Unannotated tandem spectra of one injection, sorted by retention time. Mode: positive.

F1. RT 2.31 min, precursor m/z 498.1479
mz,intensity
185.0797,999
498.1525,966
227.0859,545
317.0815,438
299.1167,413
326.1461,363
183.0665,347
317.1270,339
251.1176,330
283.1511,314
209.0838,289
133.0494,272
340.0772,272
185.1038,264

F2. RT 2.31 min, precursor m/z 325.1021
mz,intensity
323.1573,999
236.1032,880
250.0691,856
190.0860,833
143.1114,809
192.0443,809
264.0807,785
244.1419,761
150.0549,738
309.0693,738
147.1104,690
235.1403,666
156.0563,642
173.0229,642

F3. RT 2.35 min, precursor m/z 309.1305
mz,intensity
309.1291,999
263.8863,287
265.0068,205
233.0680,198
137.0167,178
163.0234,171
164.0217,171
264.1452,171
307.0626,171
179.0335,164
188.0578,157
263.1848,157
283.0268,157
245.1071,150

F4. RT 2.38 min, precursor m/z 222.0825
mz,intensity
222.0817,999
98.9794,389
120.0519,350
158.9931,324
189.1300,324
210.9423,324
195.0169,298
173.0229,285
199.0619,260

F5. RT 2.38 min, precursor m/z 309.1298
mz,intensity
309.1284,999
222.0825,268
263.1269,221
98.0582,208
97.0943,194
191.0438,188
176.1172,168
109.0671,161
255.1764,154
268.1122,154
291.1249,148
81.0197,141
193.1276,141
251.1018,134

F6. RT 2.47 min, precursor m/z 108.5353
mz,intensity
98.5101,999
99.3740,104

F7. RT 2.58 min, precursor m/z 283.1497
mz,intensity
283.1512,999
281.1351,226
212.0751,162
265.1381,151
97.1003,140
101.0468,140
281.1557,136
189.0701,132
196.1173,124
272.0957,124
135.0821,117
140.0524,117
93.0807,113
121.0404,113

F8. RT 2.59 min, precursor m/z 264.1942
mz,intensity
264.1957,999
184.0709,320
255.0915,291
123.0780,268
200.0838,268
175.0649,261
207.1538,239
139.0482,231
159.1193,231
186.0974,224
159.0766,216
247.0506,201
173.1100,194
218.0684,194

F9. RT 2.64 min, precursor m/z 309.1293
mz,intensity
309.1315,999
113.9800,229
245.0474,172
287.0897,172
291.0840,172
104.1046,166
183.0052,166
275.1830,166
197.0615,156
249.0600,156
281.0498,156
293.1854,151
299.0798,151
251.0806,146

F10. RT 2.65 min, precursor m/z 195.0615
mz,intensity
176.9776,999
82.0738,468
140.9601,341
158.2012,316
178.9784,303
159.0615,253
177.9792,253
85.8934,76

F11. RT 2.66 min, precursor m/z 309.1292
mz,intensity
309.1320,999
272.0763,112
286.0376,100
227.0309,95
244.0242,92
197.0752,89
275.1266,89
181.0516,86
235.0919,86
229.0165,80
287.0388,80
290.9320,74
293.1987,74
158.9986,71

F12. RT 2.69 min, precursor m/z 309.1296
mz,intensity
309.1303,999
211.0555,129
231.9633,119
307.0808,119
237.0286,105
261.1186,105
302.1211,105
275.1877,102
107.0880,98
175.0356,98
281.0108,95
307.1611,95
179.0900,88
117.0943,85

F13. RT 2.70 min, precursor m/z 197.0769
mz,intensity
171.0146,999
175.0619,949
141.0511,699
176.9775,624
123.0734,549
98.9755,500

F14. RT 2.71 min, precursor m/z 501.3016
mz,intensity
267.1555,999
257.1420,305
131.0459,220
283.1500,220
265.1371,215
332.1077,209
239.1026,203
473.7654,203
219.0276,198
359.1520,198
269.1374,192
445.1934,169
214.1274,164
240.0883,164

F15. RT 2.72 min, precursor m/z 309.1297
mz,intensity
309.1315,999
181.0434,259
165.0899,160
239.0915,160
307.1543,160
139.0478,155
240.0952,150
95.0546,145
137.0613,145
173.0415,140
241.0991,140
117.0899,129
164.0272,129
196.0587,129

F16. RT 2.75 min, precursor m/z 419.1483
mz,intensity
419.1474,999
338.1149,452
167.0686,438
347.1285,372
249.1191,365
219.1019,306
339.1126,299
254.0838,292
173.0600,262
247.0542,262
368.1107,262
229.0608,255
261.0854,248
184.0760,241

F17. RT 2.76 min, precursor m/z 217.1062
mz,intensity
217.1070,999
173.0809,330
155.0717,225
111.0436,124
89.0590,57
129.0543,49
147.0628,46
199.0952,44
101.0588,44
112.0466,40
189.0907,33
127.0737,31
130.0574,30
201.1136,29

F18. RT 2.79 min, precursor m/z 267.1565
mz,intensity
267.1550,999
249.1081,309
235.0708,177
205.1265,171
181.0839,166
223.1261,155
241.9940,149
251.1215,149
209.1152,144
113.0612,116
134.1050,116
250.9322,110
167.0690,99
163.0089,83

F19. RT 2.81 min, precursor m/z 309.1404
mz,intensity
309.1417,999
139.0511,103
291.1343,96
121.0357,48
218.2061,48
181.0477,44
233.1568,44
240.0304,44
241.0621,44
165.0516,41
275.1660,40
111.0772,38
149.0955,38
99.0798,37

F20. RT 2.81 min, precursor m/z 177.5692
mz,intensity
111.0797,999
157.0522,142
152.0663,130
112.0860,116
124.0274,116
124.9896,116
152.0179,112
124.0060,108
166.0612,108
135.9491,104
100.9907,101
142.0190,97
158.0556,97
111.1066,93

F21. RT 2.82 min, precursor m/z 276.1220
mz,intensity
111.0797,999
192.0707,152
269.1130,125
203.0307,88
194.0589,86
112.0827,84
160.0261,84
228.0949,84
270.1163,82
97.9894,79
136.1117,77
251.0675,75
240.0551,72
189.0920,70

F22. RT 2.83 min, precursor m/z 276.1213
mz,intensity
111.0804,999
269.1178,260
228.0920,244
160.0273,213
112.0860,166
246.0973,166
139.1114,155
215.0583,143
165.0901,139
248.1008,139
136.1118,132
258.0823,132
151.0497,128
171.1163,128

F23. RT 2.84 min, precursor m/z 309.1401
mz,intensity
309.1389,999
139.0520,227
293.1577,148
275.0407,144
130.0631,140
223.0724,135
111.0815,131
153.0905,126
109.0986,122
273.1745,122
214.1219,118
241.1019,118
212.0491,113
257.0926,105

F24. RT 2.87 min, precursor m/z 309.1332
mz,intensity
309.1313,999
181.0495,481
273.0502,342
286.0712,315
211.0556,214
99.0450,192
307.1483,192
255.0848,187
152.1065,182
196.0700,176
264.1039,171
177.0412,166
185.0284,166
268.0769,166

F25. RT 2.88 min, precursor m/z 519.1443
mz,intensity
519.1470,999
251.1278,169
225.0609,158
507.4984,154
117.0837,142
396.1235,135
388.0829,131
459.0620,127
516.1029,127
267.1389,119
299.9586,119
205.0666,115
238.9737,115
294.9885,115

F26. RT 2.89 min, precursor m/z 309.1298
mz,intensity
309.1316,999
181.0481,476
277.2483,217
182.0500,166
269.0889,166
137.0569,160
293.1443,160
277.0626,145
298.2743,140
307.1573,140
218.1536,135
290.1786,135
97.0299,129
167.1050,129

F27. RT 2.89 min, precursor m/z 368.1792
mz,intensity
236.1393,999
311.1114,400
211.0616,223
347.0934,212
349.1949,212
217.1370,206
95.0412,200
283.1251,200
147.1205,194
334.1074,194
173.1278,188
191.1437,188
206.0546,182
218.1256,182

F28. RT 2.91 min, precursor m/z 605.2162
mz,intensity
605.2184,999
138.0846,258
214.0987,251
406.1266,238
336.9016,225
325.1768,212
232.0456,205
442.1489,205
305.1789,199
322.0207,199
173.1571,192
443.1740,192
445.1859,192
475.2890,192

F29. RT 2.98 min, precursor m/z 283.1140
mz,intensity
283.1160,999
206.0717,148
241.0748,129
166.1487,119
192.0641,119
178.0364,113
165.0825,110
265.1427,110
122.0374,103
266.1503,103
127.1049,100
267.1193,97
121.1085,93
129.1653,93

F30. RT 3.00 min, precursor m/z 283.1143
mz,intensity
283.1151,999
227.1231,356
245.1361,281
137.0591,250
246.0724,237
123.0315,225
228.1545,219
273.0890,219
245.0662,212
101.0589,200
183.1058,200
276.1152,200
89.0558,187
98.9756,187

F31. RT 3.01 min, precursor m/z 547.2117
mz,intensity
285.1306,999
547.2171,655
286.1302,199
425.8612,146
544.7196,136
275.0540,126
291.0917,122
284.8903,119
86.0946,112
285.1828,112
237.1024,106
245.0668,106
309.0245,106
320.1070,106

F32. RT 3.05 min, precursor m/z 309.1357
mz,intensity
309.1321,999
307.1555,500
291.1302,238
229.0785,226
109.0942,221
209.1098,192
247.1039,186
117.0856,180
134.1047,180
189.1110,180
211.1652,180
269.1372,174
162.0183,168
223.1136,168

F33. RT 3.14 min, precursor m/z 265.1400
mz,intensity
265.1414,999
129.0634,83
117.0643,80
140.1092,71
209.1167,71
167.1032,68
215.1402,66
249.1686,63
190.0683,56
215.0876,56
249.1089,56
231.1635,54
175.1227,51
205.0865,49

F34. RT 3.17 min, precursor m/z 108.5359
mz,intensity
98.5090,999
89.8658,154
94.0111,81

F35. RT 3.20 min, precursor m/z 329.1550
mz,intensity
329.1561,999
327.1428,217
326.0393,150
311.1254,143
254.0778,139
149.0593,116
175.1387,112
179.1409,112
218.9073,112
225.0863,112
244.1178,112
319.6771,112
179.7946,105
155.0856,102

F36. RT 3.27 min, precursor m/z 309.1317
mz,intensity
309.1324,999
181.0466,347
307.1642,254
283.0287,208
105.0312,196
120.0764,191
127.0736,191
265.1346,179
291.1289,167
293.1412,156
295.0503,156
138.1011,144
167.1103,144
223.0638,144

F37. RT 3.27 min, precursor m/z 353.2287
mz,intensity
251.1249,999
351.2077,960
351.1794,846
317.0904,826
336.1895,672
169.1010,653
192.0588,634
236.0888,634
271.9453,634
285.0991,557
173.1022,538
181.0580,538
237.1211,538
246.9858,538

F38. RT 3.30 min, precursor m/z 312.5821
mz,intensity
301.0734,999
295.0521,633
98.9756,553
149.0593,446
237.0163,375
273.1432,348
201.1779,339
147.1009,321
295.2309,312
285.0632,303
160.9879,294
155.0258,285
182.0819,277
103.0545,268

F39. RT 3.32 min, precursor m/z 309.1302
mz,intensity
309.1322,999
307.1507,132
151.0392,104
279.1354,98
263.0564,90
238.0293,88
219.0131,78
286.0758,76
291.0407,76
129.0543,74
119.0854,72
173.1333,72
273.1877,72
285.1255,72

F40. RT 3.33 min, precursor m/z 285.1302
mz,intensity
285.1314,999
222.0802,241
277.1355,241
113.0633,218
235.1654,207
206.0889,201
123.0493,195
221.0516,178
150.0773,172
197.0139,172
260.0935,172
185.0475,161
141.0892,155
168.1415,155

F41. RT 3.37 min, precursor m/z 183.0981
mz,intensity
183.0984,999
139.0622,417
177.9674,408
159.9614,321
131.9711,304
167.1025,295
99.9489,287
165.0600,287
117.9603,243
177.9860,217
155.9598,209
178.9864,191
113.9630,182
123.0648,174

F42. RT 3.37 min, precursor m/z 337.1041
mz,intensity
337.1051,999
151.0401,195
155.1079,184
221.0733,184
197.1929,174
335.1850,174
319.2179,169
113.0612,164
144.0114,164
307.1303,159
329.1427,159
95.0839,154
208.0864,149
305.1824,143

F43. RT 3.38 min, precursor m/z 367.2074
mz,intensity
367.2090,999
365.1897,146
309.1605,136
349.1964,133
365.1244,133
193.9787,130
294.1339,114
293.1238,110
303.1192,110
196.0952,107
339.1239,107
195.1009,104
260.0580,104
253.0312,101

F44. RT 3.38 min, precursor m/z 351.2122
mz,intensity
351.2153,999
349.1939,144
239.8858,100
253.1389,92
335.2280,86
235.1073,83
101.0569,80
317.1432,80
349.1605,77
163.0215,75
146.0595,72
278.1176,72
140.0550,69
147.0528,66

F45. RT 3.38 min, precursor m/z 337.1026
mz,intensity
337.1057,999
335.1761,535
305.0570,243
109.1028,235
277.1023,228
102.0584,221
221.0811,214
268.0379,214
297.1143,214
148.0737,207
304.2367,207
318.2201,207
123.1133,200
151.0302,185

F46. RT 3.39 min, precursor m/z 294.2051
mz,intensity
294.2067,999
277.1594,919
121.0645,677
157.0834,596
121.0488,564
116.0173,532
153.0937,532
237.0626,516
167.0766,483
278.1608,467
178.0470,435
198.0550,435
234.0733,435
259.1436,435

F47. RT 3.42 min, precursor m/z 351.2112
mz,intensity
351.2159,999
235.0987,354
272.1090,186
251.0107,182
277.1003,172
103.0779,167
130.0335,158
115.0753,148
336.2143,148
109.0652,143
238.0784,143
297.1812,139
272.9243,129
319.6801,129

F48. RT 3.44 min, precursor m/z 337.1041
mz,intensity
337.1038,999
335.1774,278
84.0776,266
272.0761,222
318.1509,205
124.0474,200
326.1179,183
149.0931,172
295.1557,172
335.2218,172
135.0775,166
321.1738,161
268.0246,150
211.1423,144

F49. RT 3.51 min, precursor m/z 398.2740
mz,intensity
103.0746,999
147.1004,853
381.2552,573
283.8861,548
173.1178,475
379.1313,426
116.0666,414
253.0660,414
129.0892,390
139.0504,390
235.1561,378
351.0953,378
107.0469,353
389.2370,353

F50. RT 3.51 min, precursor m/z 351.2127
mz,intensity
351.2119,999
349.1576,217
257.0831,169
167.0534,144
236.1313,132
279.0982,132
285.1660,128
333.2051,128
137.0568,124
259.0474,124
131.0552,120
181.0999,120
197.1004,116
261.0577,112

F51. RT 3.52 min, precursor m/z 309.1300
mz,intensity
309.1279,999
292.1766,313
293.2056,235
227.0909,229
93.0693,222
241.1737,222
298.1882,215
240.0955,209
275.2026,202
137.0965,189
270.1777,189
107.0490,183
223.0903,183
249.0869,183

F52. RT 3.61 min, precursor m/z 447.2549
mz,intensity
447.2547,999
331.1318,375
445.2382,236
165.0570,223
139.0552,205
232.1275,183
426.1205,170
239.0938,152
337.0698,152
411.2436,147
167.0510,138
209.0820,138
445.3097,138
233.1147,134

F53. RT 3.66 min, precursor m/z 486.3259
mz,intensity
486.3268,999
191.1284,266
103.0747,228
173.1151,173
147.0986,124
484.2920,121
283.0880,111
332.1154,111
407.0619,111
443.2087,111
295.0498,107
484.3227,107
89.0840,104
249.1402,104

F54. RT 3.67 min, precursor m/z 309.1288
mz,intensity
309.1298,999
162.0205,379
179.0458,288
200.8873,280
280.0905,272
116.0173,265
161.1175,257
171.1138,250
251.1434,250
109.1006,235
302.0521,235
264.2173,220
152.9821,212
293.2173,204

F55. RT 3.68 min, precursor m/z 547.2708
mz,intensity
547.2725,999
477.1710,71
291.1192,61
107.0862,59
131.0667,59
271.1609,59
360.1537,58
249.1248,56
291.0682,54
503.2494,54
284.0911,52
420.0622,52
545.1685,52
209.0758,51

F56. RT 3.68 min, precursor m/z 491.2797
mz,intensity
491.2825,999
449.2202,187
321.0102,164
163.0038,152
265.1377,148
93.0655,133
215.0469,133
380.1095,133
279.1883,129
130.0791,125
301.0980,125
103.0729,121
235.0861,121
489.3148,121

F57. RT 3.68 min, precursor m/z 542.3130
mz,intensity
542.3183,999
155.0732,526
485.1739,361
525.2891,296
261.1335,289
517.8101,276
425.2043,256
173.0849,230
229.0219,230
297.1783,217
89.0240,210
231.1243,204
143.1023,197
525.0314,197

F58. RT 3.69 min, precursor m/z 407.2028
mz,intensity
407.2061,999
405.2466,306
293.1342,271
405.1902,207
233.1124,168
319.1611,159
388.1812,159
335.9447,146
101.0570,138
245.1145,138
165.0673,134
167.1128,121
355.2498,121
143.1119,116

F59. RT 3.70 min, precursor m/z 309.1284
mz,intensity
309.1314,999
290.2108,407
272.1945,269
179.0492,257
179.1141,257
123.0404,209
103.0627,203
190.0930,203
292.2209,185
157.1008,174
257.1596,174
179.1434,168
263.0565,168
279.1946,168

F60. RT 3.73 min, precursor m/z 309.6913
mz,intensity
211.1715,999
116.0145,724
221.1740,699
99.0774,674
162.0227,637
293.2112,587
308.1395,562
153.0930,537
309.6882,512
144.1380,450
294.2021,437
76.0142,425
244.1506,425
229.1965,412

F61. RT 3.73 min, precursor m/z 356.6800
mz,intensity
184.0714,999
104.1108,402
179.0491,318
261.1092,285
356.6821,272
300.0860,266
121.0669,260
162.0225,253
104.0903,246
289.1379,246
185.0730,221
213.0596,221
229.0714,221
339.1075,221

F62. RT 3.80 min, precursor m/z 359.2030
mz,intensity
184.0719,999
359.2062,785
162.0220,201
279.2295,195
357.2235,146
179.0539,136
151.1504,133
243.0607,130
229.1126,117
104.1047,110
105.1089,107
121.0978,107
183.1051,107
152.0454,104

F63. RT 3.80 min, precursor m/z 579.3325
mz,intensity
579.3377,999
577.2692,479
355.0550,349
539.7264,315
486.1091,253
223.1651,233
389.3910,226
207.0652,212
577.4119,212
249.1502,205
264.1564,198
318.0843,198
438.2011,198
483.2155,198

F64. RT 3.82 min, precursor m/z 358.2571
mz,intensity
358.2617,999
151.1470,278
184.0740,229
356.2499,169
95.0850,152
162.0225,140
179.0465,106
297.0684,106
157.0835,100
197.1505,100
174.1150,97
76.0212,94
152.1460,94
157.0511,92

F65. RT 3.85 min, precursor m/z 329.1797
mz,intensity
184.0739,999
269.1716,874
104.1075,696
258.1197,401
125.0968,348
209.1163,339
135.1218,312
204.0984,303
267.1392,303
149.0545,294
97.0888,285
145.1105,285
185.0802,285
279.2284,277

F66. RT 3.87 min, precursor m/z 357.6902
mz,intensity
184.0729,999
104.1068,689
162.0236,662
357.6902,458
269.1754,421
258.1119,205
117.0191,200
335.0254,189
339.1330,189
348.6992,189
270.9149,174
105.1096,168
260.1706,168
339.9094,168

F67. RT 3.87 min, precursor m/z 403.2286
mz,intensity
403.2294,999
217.1400,118
387.2001,108
157.0885,95
231.1273,93
111.0774,73
231.0668,73
243.1169,73
332.6530,69
107.0820,66
197.1145,66
217.1062,66
313.2330,66
337.1024,66

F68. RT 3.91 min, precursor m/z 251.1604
mz,intensity
251.1600,999
234.9500,207
240.0769,81
197.0081,76
209.9460,76
139.0339,74
199.0988,74
229.9689,69
180.9122,67
249.0490,67
179.1194,62
211.0932,59
214.9093,57
207.1077,54

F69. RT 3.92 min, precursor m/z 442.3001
mz,intensity
442.3020,999
147.0991,285
209.1360,285
133.0841,272
189.1167,231
193.1142,211
147.1734,204
165.1028,204
187.1364,197
190.0874,197
281.0610,197
414.0020,197
266.1760,190
406.9694,190

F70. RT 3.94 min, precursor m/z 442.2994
mz,intensity
442.3025,999
103.0772,333
233.0931,228
117.0901,210
331.1108,204
153.0856,197
200.0921,185
209.0468,185
248.0695,179
269.0854,179
339.0981,179
420.9315,179
435.9852,179
293.0623,173

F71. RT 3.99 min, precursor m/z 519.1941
mz,intensity
519.1949,999
498.4882,100
475.2047,90
301.2147,88
401.1326,76
304.7192,71
241.1547,69
473.3146,65
256.2149,60
245.2012,57
377.1828,57
349.0714,55
461.2311,55
225.1650,50

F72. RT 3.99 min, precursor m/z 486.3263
mz,intensity
486.3291,999
170.0939,350
447.1695,337
443.1484,311
363.0385,285
193.1251,272
324.0530,266
155.1001,234
147.1008,214
467.5569,214
480.2896,214
388.7729,208
462.1126,208
85.0389,201

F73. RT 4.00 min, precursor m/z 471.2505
mz,intensity
471.2528,999
357.1445,554
275.1956,481
261.1048,372
271.2039,336
281.1810,327
262.1299,318
193.0670,291
189.0700,281
221.1222,281
354.3974,281
371.2153,281
425.0432,281
436.1219,272

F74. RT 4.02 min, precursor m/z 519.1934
mz,intensity
519.1985,999
507.4886,107
517.2771,107
323.2009,93
395.4657,93
363.1491,91
165.0902,85
395.1964,80
473.2591,77
287.1739,74
381.0571,74
463.2571,74
485.2349,74
189.1579,71

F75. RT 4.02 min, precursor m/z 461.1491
mz,intensity
443.1408,999
444.1432,361
253.1944,317
271.2025,305
345.1660,281
190.9552,273
327.1630,261
261.1114,257
261.0913,205
425.1396,197
363.1895,193
461.1469,148
426.1329,144
213.1846,140

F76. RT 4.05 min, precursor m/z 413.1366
mz,intensity
142.9372,999
411.1637,475
397.2325,235
142.9593,224
255.1008,218
213.1468,213
202.1397,186
357.2416,180
371.9532,158
227.1360,153
271.2098,153
161.0998,147
105.0719,136
162.9427,136

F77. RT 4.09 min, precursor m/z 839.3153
mz,intensity
569.1208,999
839.3154,534
570.1236,210
251.0810,185
361.1134,156
273.0628,153
571.1151,125
255.0550,95
343.0997,88
454.5327,74
291.0766,67
473.1938,64
569.0491,58
836.3382,58

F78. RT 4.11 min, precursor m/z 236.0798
mz,intensity
236.0790,999
124.0854,330
155.0435,263
181.0619,255
155.0722,248
167.0459,248
113.0550,240
171.0671,210
193.0204,210
218.0802,210
207.0507,180
128.0791,173
203.0186,165
219.1196,135

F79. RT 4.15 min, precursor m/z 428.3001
mz,intensity
428.3009,999
145.0446,77
85.0267,75
144.1021,75
203.1811,67
267.1107,67
95.0509,64
171.1060,54
190.1617,54
370.2498,54
412.1930,48
119.0854,46
157.1034,46
392.2958,46

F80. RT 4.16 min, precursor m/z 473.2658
mz,intensity
473.2689,999
277.2190,320
295.2244,224
163.1108,221
259.2074,214
457.2458,139
456.2442,122
155.0699,116
391.1685,116
137.0894,112
256.0750,112
189.1251,105
297.2364,102
372.2836,102

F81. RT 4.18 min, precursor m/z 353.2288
mz,intensity
353.2290,999
155.0758,363
338.1531,318
247.0140,300
182.0904,291
318.1693,291
199.0177,272
235.0710,272
257.2112,263
334.1659,263
336.9055,254
83.0837,236
143.1095,236
145.0985,236

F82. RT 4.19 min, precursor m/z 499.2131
mz,intensity
499.2201,999
378.1630,212
484.1669,212
221.1080,184
497.1634,184
497.2361,184
241.1029,179
497.3288,179
113.9588,173
121.0605,173
238.9524,173
335.0949,173
477.1494,173
214.9711,167

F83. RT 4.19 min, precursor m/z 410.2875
mz,intensity
410.2911,999
142.9374,416
189.1226,379
408.2565,342
125.0946,296
163.0751,296
255.2125,287
349.2287,287
123.0317,278
248.0072,278
383.2065,278
123.0781,250
192.9762,240
209.1191,240

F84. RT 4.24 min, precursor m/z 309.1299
mz,intensity
309.1298,999
307.1899,313
246.0822,245
227.8753,217
297.1442,211
259.1151,204
123.0428,197
246.2228,197
181.0976,190
285.1363,190
121.0342,170
306.7922,156
307.1481,150
217.0493,143

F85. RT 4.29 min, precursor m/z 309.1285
mz,intensity
309.1292,999
291.1153,317
280.1469,229
289.0756,177
109.0902,166
154.9713,146
122.9563,135
231.0936,135
233.1416,135
293.1712,135
307.1402,130
145.1006,125
209.0783,125
260.1348,120

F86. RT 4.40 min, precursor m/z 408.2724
mz,intensity
303.1049,999
253.0974,859
334.8596,790
174.0857,767
283.0677,767
344.0518,767
139.1066,744
267.1189,744
389.1108,697
183.0695,674
217.1367,674
251.0580,650
406.2345,650
292.8302,604

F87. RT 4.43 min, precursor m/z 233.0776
mz,intensity
233.0795,999
210.1021,274
217.0695,265
217.1135,256
229.9963,248
217.1370,212
109.0986,177
196.9915,177
215.1578,177
227.9562,168
109.0654,150
98.0073,53

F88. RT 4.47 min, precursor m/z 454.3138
mz,intensity
454.3155,999
253.1442,180
315.1460,180
336.2547,159
99.0747,145
325.8017,141
388.8874,131
239.1275,127
85.0317,113
161.0947,113
215.0788,113
277.2182,113
167.1461,109
199.0989,109

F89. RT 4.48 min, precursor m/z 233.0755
mz,intensity
233.0772,999
187.0738,223
219.0574,215
176.8929,198
91.0553,190
101.0289,157

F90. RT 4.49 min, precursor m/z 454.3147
mz,intensity
454.3127,999
267.1518,220
452.2631,175
298.1263,151
359.4168,147
225.0847,143
421.1360,143
447.1544,143
253.1674,139
326.1254,135
417.2584,135
215.1767,130
169.0801,126
419.2174,126

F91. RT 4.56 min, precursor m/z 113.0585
mz,intensity
113.0589,999
84.0992,45

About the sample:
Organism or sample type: Homo sapiens
Instrument: maXis
Sample: method: reverse phase C18, positive ESI, Maxis Impact II; clinical group: healthy; material: skin swab, armpit; time: Week 5
Dataset: Lululemon clothes study
